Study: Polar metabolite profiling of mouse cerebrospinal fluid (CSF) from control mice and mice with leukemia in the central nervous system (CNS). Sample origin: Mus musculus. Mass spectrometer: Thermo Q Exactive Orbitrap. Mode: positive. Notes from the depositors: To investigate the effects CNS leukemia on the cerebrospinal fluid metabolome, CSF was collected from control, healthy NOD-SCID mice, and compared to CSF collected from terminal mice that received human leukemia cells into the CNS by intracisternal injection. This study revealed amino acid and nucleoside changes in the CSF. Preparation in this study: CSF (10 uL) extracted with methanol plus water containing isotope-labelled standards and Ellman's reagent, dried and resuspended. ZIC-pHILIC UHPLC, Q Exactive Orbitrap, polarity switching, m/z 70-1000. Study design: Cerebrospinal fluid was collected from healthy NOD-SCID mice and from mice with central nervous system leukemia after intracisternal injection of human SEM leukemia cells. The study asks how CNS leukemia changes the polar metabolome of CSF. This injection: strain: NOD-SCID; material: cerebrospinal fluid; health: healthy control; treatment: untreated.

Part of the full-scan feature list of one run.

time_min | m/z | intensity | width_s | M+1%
4.24 | 125.071 | 9.4e6 | 10 | -
4.26 | 174.076 | 1.1e7 | 24 | -
4.29 | 130.050 | 9.0e6 | 16 | 5
4.29 | 139.050 | 3.2e6 | 40 | -
4.34 | 144.085 | 8.7e6 | 21 | 2
4.37 | 162.076 | 1.3e7 | 36 | 7
4.40 | 221.110 | 7.6e6 | 6 | 11
4.40 | 120.065 | 7.2e6 | 10 | -
4.42 | 143.081 | 1.3e8 | 24 | -
4.42 | 125.071 | 1.3e7 | 11 | -
4.42 | 127.039 | 3.1e6 | 43 | -
4.48 | 117.085 | 8.7e6 | 6 | -
4.53 | 269.112 | 3.2e6 | 51 | 17
4.56 | 186.076 | 7.1e6 | 19 | 10
4.58 | 114.066 | 4.6e7 | 17 | 5
4.58 | 187.107 | 4.7e6 | 49 | 10
4.61 | 117.085 | 1.4e7 | 13 | 4
4.63 | 170.081 | 4.2e6 | 60 | -
4.63 | 129.066 | 3.1e6 | 16 | -
4.63 | 142.050 | 3.0e6 | 70 | -
4.66 | 125.071 | 1.5e7 | 19 | 7
4.66 | 83.060 | 4.6e6 | 24 | -
4.71 | 130.159 | 5.4e7 | 14 | 9
4.74 | 222.097 | 1.4e7 | 44 | 8
4.82 | 158.117 | 6.6e6 | 24 | 8
4.82 | 289.055 | 3.3e6 | 19 | 11
4.85 | 201.087 | 1.2e7 | 40 | 9
4.87 | 164.092 | 1.9e7 | 25 | 7
4.90 | 120.065 | 8.3e6 | 14 | 5
4.90 | 120.102 | 4.7e6 | 11 | 4
4.90 | 210.123 | 4.5e6 | 16 | 13
4.95 | 166.086 | 4.2e7 | 24 | 9
4.98 | 120.081 | 2.6e7 | 24 | 8
5.00 | 176.113 | 4.8e7 | 22 | -
5.00 | 129.104 | 2.4e7 | 24 | -
5.00 | 175.110 | 3.7e6 | 22 | -
5.03 | 148.060 | 5.5e6 | 8 | -
5.08 | 83.060 | 4.6e6 | 6 | -
5.14 | 210.133 | 6.8e6 | 17 | 8
5.27 | 202.071 | 6.2e6 | 22 | 11
5.27 | 137.046 | 4.8e6 | 13 | 6
5.32 | 252.107 | 1.0e7 | 27 | 9
5.35 | 173.092 | 7.7e7 | 19 | 8
5.37 | 155.081 | 8.9e6 | 141 | -
5.37 | 146.081 | 3.9e6 | 6 | -
5.37 | 144.102 | 3.2e6 | 22 | 10
5.40 | 220.117 | 1.6e7 | 97 | 9
5.40 | 111.055 | 5.9e6 | 14 | 6
5.40 | 129.066 | 3.2e6 | 16 | 6
5.61 | 414.005 | 1.0e8 | 78 | 16
5.61 | 809.976 | 1.9e7 | 76 | 35
5.66 | 353.116 | 7.1e6 | 8 | 19
5.69 | 294.154 | 2.6e7 | 8 | 13
5.69 | 146.081 | 1.8e7 | 21 | 5
5.69 | 276.143 | 9.5e6 | 8 | 13
5.69 | 215.066 | 7.3e6 | 16 | 9
5.69 | 141.066 | 5.3e6 | 13 | 5
5.72 | 192.086 | 8.8e7 | 25 | 8
5.72 | 164.091 | 2.5e7 | 30 | 7
5.72 | 148.060 | 7.2e6 | 52 | 6
5.72 | 278.086 | 6.9e6 | 11 | 12
5.74 | 76.076 | 5.9e6 | 16 | 4
5.74 | 144.982 | 5.8e6 | 24 | 5
5.74 | 248.076 | 4.2e6 | 24 | -
5.80 | 204.123 | 1.3e7 | 16 | 10
5.80 | 250.091 | 1.0e7 | 30 | 9
5.80 | 122.081 | 5.4e6 | 43 | -
5.80 | 186.076 | 5.2e6 | 29 | 9
5.80 | 232.081 | 4.8e6 | 29 | 11
5.80 | 217.118 | 4.8e6 | 22 | -
5.82 | 204.086 | 1.2e7 | 57 | 9
5.82 | 201.087 | 4.2e6 | 36 | -
5.82 | 136.087 | 3.5e6 | 14 | 8
5.82 | 158.045 | 3.1e6 | 17 | -
5.85 | 92.110 | 7.3e6 | 10 | -
5.93 | 118.086 | 7.1e7 | 21 | 5
5.93 | 139.119 | 4.7e7 | 21 | -
5.93 | 132.102 | 1.9e7 | 43 | 6
5.93 | 92.110 | 1.1e7 | 11 | -
5.93 | 83.060 | 6.1e6 | 38 | -
5.93 | 86.096 | 5.3e6 | 25 | 6
5.96 | 185.092 | 2.6e7 | 76 | -
5.96 | 231.097 | 9.5e6 | 27 | 10
5.98 | 238.099 | 7.4e6 | 8 | 17
5.98 | 217.082 | 5.9e6 | 21 | 8
6.03 | 137.046 | 3.5e6 | 21 | -
6.09 | 102.055 | 3.7e7 | 8 | -
6.09 | 225.087 | 4.3e6 | 21 | 10
6.09 | 263.075 | 3.8e6 | 46 | 12
6.11 | 150.112 | 3.3e6 | 14 | 6
6.14 | 83.060 | 5.8e6 | 10 | -
6.14 | 133.032 | 4.4e6 | 8 | -
6.19 | 102.055 | 6.1e7 | 6 | -
6.25 | 188.070 | 9.6e6 | 21 | 13
6.25 | 90.055 | 9.6e6 | 11 | -
6.25 | 143.081 | 8.0e6 | 22 | -
6.27 | 262.175 | 2.0e7 | 21 | 13
6.27 | 166.107 | 9.5e6 | 22 | 7
6.27 | 83.060 | 6.5e6 | 65 | -
6.27 | 133.032 | 6.2e6 | 17 | 6
